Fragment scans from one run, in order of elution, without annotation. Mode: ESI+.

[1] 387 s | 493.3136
strong (>30%): 493.3159
medium (5-30%): 90.9772 153.0888 156.0739 174.0949 200.1049 202.9878 221.0865 259.1198 279.1949 305.8534 335.0815 365.0292 383.1619 424.2433
weak (<5%): 298.9122 489.4521

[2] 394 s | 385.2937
strong (>30%): 385.2921
medium (5-30%): 121.1009 167.0553 223.0701 225.0444 299.0632
weak (<5%): 91.0576 133.0683 179.9442 184.8907 207.0366 211.1495 281.0542 283.7822 325.0428 383.4069

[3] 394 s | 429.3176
strong (>30%): 90.9750 429.3191
medium (5-30%): 158.9656 226.9518
weak (<5%): 135.0312 140.0779 166.0643 182.8944 244.8430 324.3280 426.4483

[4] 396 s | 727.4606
strong (>30%): 184.0742 542.4904 727.4648
medium (5-30%): 146.9812 147.0936 174.9522 184.8939 216.9444 218.9163 264.2613 320.8678 346.7810 388.8489 406.7512 420.9211 612.0840 666.4022 666.4910 667.4810 680.6039 686.5242 706.6851

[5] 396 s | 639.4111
strong (>30%): 639.4064
medium (5-30%): 105.0699 125.0993 128.9517 129.9536 177.0497 200.9551 226.9474 264.2743 264.9266 295.8665 310.8328 311.2921 313.2974 346.7910 353.2084 393.2200 436.7846 570.2910 631.4595 637.1013 637.2764

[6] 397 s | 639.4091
strong (>30%): 639.4061
medium (5-30%): 90.9786 120.9907 123.0417 145.0983 158.9652 184.0755 184.8820 228.1971 231.9603 259.0900 264.9325 283.2843 299.1642 299.9202 301.1727 321.2350 352.8449 392.8191 555.2650 636.3964 637.3853

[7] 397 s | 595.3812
strong (>30%): 184.8886 595.3797
medium (5-30%): 133.0873 142.0618 174.9555 190.9221 200.9535 201.0647 216.9444 226.9485 243.1288 252.8760 254.8783 265.2920 278.9411 320.8600 329.0008 346.7886 404.9090 506.3818 511.2719 593.3287

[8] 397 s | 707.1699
strong (>30%): 184.0733
medium (5-30%): 124.9973 185.0766 200.9474 226.9514 707.1689
weak (<5%): 86.0954 98.9834 126.0034 128.9513 158.9619 168.0620 184.8971 189.2400 229.9828 346.7843 349.8942 352.7990 414.7779 487.8261 500.7869 689.0148

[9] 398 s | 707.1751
strong (>30%): 184.0734 707.1711
medium (5-30%): 86.0959 185.0769 226.9542
weak (<5%): 184.8934 187.0796 200.9546 396.8830 423.3152 446.8181 566.5710

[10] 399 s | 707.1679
strong (>30%): 184.0725 707.1655
medium (5-30%): 185.0787 200.9552
weak (<5%): 86.0948 117.0897 156.1847 158.9572 226.9502 227.9634 292.3071 300.8990 367.9352 383.1068 470.9175 477.9351 488.3191 500.8921 565.5486

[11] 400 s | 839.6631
strong (>30%): 86.0935 184.0718 226.9501 362.9212 430.9118 654.6118 656.5917 778.6075 780.5869 781.5947 839.6671
medium (5-30%): 123.1152 146.9778 292.3031 352.9112 577.5195 653.6048 655.6247 657.5822 658.6064 779.6111 837.6924

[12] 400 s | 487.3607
strong (>30%): 487.3618
medium (5-30%): 90.9769 121.0642 182.0206 205.9141 226.8719 228.2387 240.8530 260.8755 283.2744 434.3161 485.3249
weak (<5%): 88.0747 266.3294 287.2067 313.8720 332.9788 368.1605 369.9440 443.2193

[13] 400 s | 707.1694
strong (>30%): 184.0723 707.1667
medium (5-30%): 98.9853 185.0782 200.9538
weak (<5%): 86.0959 123.0764 125.0010 183.1685 226.9505 257.0550 285.0135 297.2712 299.0589 375.0058 437.1807 445.1477 521.9016

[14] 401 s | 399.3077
strong (>30%): 399.3105
medium (5-30%): 107.0818 184.0726 184.8895
weak (<5%): 80.0573 197.1745 226.1770 310.0037 397.1170

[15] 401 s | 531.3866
strong (>30%): 531.3848
medium (5-30%): 90.9768 200.9517
weak (<5%): 120.9892 128.9518 134.9924 216.9412 226.9586 325.1060 330.8525 417.9398 486.3347 529.3540

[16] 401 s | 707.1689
strong (>30%): 184.0723 707.1695
medium (5-30%): 185.0752 226.9529
weak (<5%): 86.0965 104.1096 151.0129 158.9612 207.0293 265.2580 378.9115 388.7728 395.2026

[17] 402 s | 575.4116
strong (>30%): 575.4109
weak (<5%): 166.9159 184.0670 200.9472 273.1342 279.1014 315.1549 330.2227 343.2144 344.8100 346.7605 387.2348 406.3100 418.3362 440.2691 443.2050 464.9777 497.3419 504.3136 564.2574

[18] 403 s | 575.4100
strong (>30%): 575.4147
medium (5-30%): 200.9533 244.8569 573.3723
weak (<5%): 95.0840 158.9619 174.9524 185.8906 224.1160 238.9093 242.9388 264.9300 288.8412 294.8793 297.3187 310.9352 335.2272 350.8190 397.1404 429.0541 429.1971 542.2134

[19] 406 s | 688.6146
strong (>30%): 226.9539 688.6221
medium (5-30%): 216.9321 221.0762 226.8763 242.9267 264.2802 294.8981 302.9054 351.1843 366.1985 372.1016 399.1079 403.3185 431.0551 447.1354 472.9053 551.5017 621.4493 685.4940 685.6253 686.3676

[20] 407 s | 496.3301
strong (>30%): 90.9759 158.9639 226.9495
medium (5-30%): 131.0739 184.8896 225.0762 227.9542 237.1188 252.8721 255.2319 318.0057 346.7896 494.3817
weak (<5%): 132.9856 185.8850 227.2540 321.2402 407.2777 447.2538 463.4655 494.1141

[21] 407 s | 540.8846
strong (>30%): 200.9510 256.2617
medium (5-30%): 88.0783 129.9855 156.0780 184.8889 201.9622 224.8805 226.9521 266.9160 271.0961 283.0338 311.3071 320.8676 384.3320 425.3950 449.2254 455.2310 538.4238 538.5038 538.5837 538.6741

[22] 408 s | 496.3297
strong (>30%): 90.9762 158.9637 226.9546
medium (5-30%): 83.0612 99.0784 206.0447 217.1630 226.8767 240.2687 250.0578 252.9084 258.2447 262.8663 282.8315 301.1483 311.1400 346.7841 389.2756 449.3370 493.2233 494.2295 496.3302

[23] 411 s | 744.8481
strong (>30%): 184.0729 200.9518 336.9269
medium (5-30%): 95.0825 164.0119 190.1173 200.9103 226.9500 251.9901 267.2547 333.8888 338.9299 339.3036 404.9203 420.9194 472.8927 558.4829 586.6172 603.5545 605.5544 642.4783 684.5217

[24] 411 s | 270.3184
strong (>30%): 270.3167
medium (5-30%): 93.0726 100.0743 102.1254 184.2035 186.2225 187.2207
weak (<5%): 114.1173 210.1229 255.2547

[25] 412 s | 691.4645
strong (>30%): 158.9659 216.9227 226.9523 336.9266 688.6253 689.6298 691.4633
medium (5-30%): 90.9814 108.9863 162.9024 200.9491 353.7986 362.9249 377.2445 402.0424 404.9077 459.3291 508.2231 532.5543 670.5991 677.3116 688.3962

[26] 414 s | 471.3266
strong (>30%): 200.9545 471.3293
medium (5-30%): 90.9727 128.9522 197.9306 224.0876 226.9493 229.0831 239.9738 265.9695 268.9568 403.2448 427.3258 469.2411 469.3198
weak (<5%): 333.1614

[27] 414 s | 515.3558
strong (>30%): 515.3559
medium (5-30%): 117.0874 121.0642 128.9420 166.0959 174.9553 184.8933 246.2410 256.2625 274.2672 283.2546 284.2632 315.1963 376.9887 377.2452 458.1497 475.3323 482.3467 512.5085 513.3268 513.4023 513.5138

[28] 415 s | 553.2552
strong (>30%): 553.2587
medium (5-30%): 90.9742 99.0804 167.0637 184.8762 200.9535 215.0680 216.9269 226.9467 269.2994 279.1043 285.0979 300.1330 315.1360 346.2613 370.1802 379.1867 411.8779 459.1595 537.5090 550.6370 550.7445

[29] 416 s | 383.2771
strong (>30%): 383.2749
medium (5-30%): 137.1298 264.2621 265.1058
weak (<5%): 125.0260 209.0757 235.0881 325.2245 381.2538

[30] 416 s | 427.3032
strong (>30%): 90.9761 158.9639 427.3030
medium (5-30%): 127.1128 137.0981 167.1433 171.0010 184.8855 189.0167 226.9516 315.1511 343.1448 425.2943
weak (<5%): 94.0703 227.2007 316.1910 327.0054 425.2635 425.3259 425.6771

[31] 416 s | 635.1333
strong (>30%): 90.9751 158.9622 226.9502 635.1326
medium (5-30%): 264.1582 264.2651 265.2779 283.2757 299.0742 362.8480 362.9203 379.3320 475.3922 588.6109 631.4319 633.1367 633.4470 633.4948 633.6002
weak (<5%): 273.1387 294.8614 300.0742

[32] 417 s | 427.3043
strong (>30%): 90.9764 158.9639 427.3022
medium (5-30%): 170.1915 226.9501 303.2717 315.1099 425.2836
weak (<5%): 83.0856 161.0215 184.8839 224.9721 226.0143 249.0509 289.0957 301.1371 359.2043 360.3285 424.8351

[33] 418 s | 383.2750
strong (>30%): 383.2791
medium (5-30%): 159.0791 179.0709 209.0294 269.0470 311.1411 315.1922 324.3257 328.1469 333.1833
weak (<5%): 128.1062 325.1251

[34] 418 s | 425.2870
strong (>30%): 90.9734 425.2912
medium (5-30%): 82.9452 121.0320 135.0797 158.9597 167.1067 184.8875 223.0973 236.1298 240.8526 242.8448 252.8737 259.1699 271.1597 324.3204 340.1578 377.2399 378.2996 405.2250 410.3004

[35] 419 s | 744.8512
strong (>30%): 184.0721 200.9504 336.9306
medium (5-30%): 158.9655 226.9504 268.9637 362.8430 404.9146 472.9052 499.1362 588.6069 605.5448
weak (<5%): 195.0033 201.9574 294.9447 337.9328 400.8925 446.9022 603.5565 605.8105 684.5298 691.5007

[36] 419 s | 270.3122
strong (>30%): 186.2216
medium (5-30%): 99.0529 102.1297 134.9991 145.0735 163.1023 187.2202 189.1124 224.1630 251.1299 255.0869
weak (<5%): 254.2431

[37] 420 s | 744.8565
strong (>30%): 184.0723 200.9512 336.9272
medium (5-30%): 158.9647 181.0247 226.9524 404.9214 603.5413 605.5509 683.5005 718.4002
weak (<5%): 134.0633 138.0955 201.9539 264.9304 280.9957 392.9438 604.5309 606.5543 676.8668 701.5306 742.5094

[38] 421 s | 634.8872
strong (>30%): 90.9773 158.9662 226.9529
medium (5-30%): 82.0645 133.0264 156.9892 184.0746 226.8784 236.2471 264.2721 265.2752 294.8606 320.8658 624.6629 633.1591
weak (<5%): 109.1022 150.9424 207.1085 227.9657 300.9176 362.8832 373.1968

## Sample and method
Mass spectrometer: maXis
Study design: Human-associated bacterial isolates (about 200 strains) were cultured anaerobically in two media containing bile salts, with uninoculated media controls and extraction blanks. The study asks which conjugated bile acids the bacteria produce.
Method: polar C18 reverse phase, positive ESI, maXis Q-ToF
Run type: pooled QC
Title: Human-associated bacteria cultured with bile acids
Keywords: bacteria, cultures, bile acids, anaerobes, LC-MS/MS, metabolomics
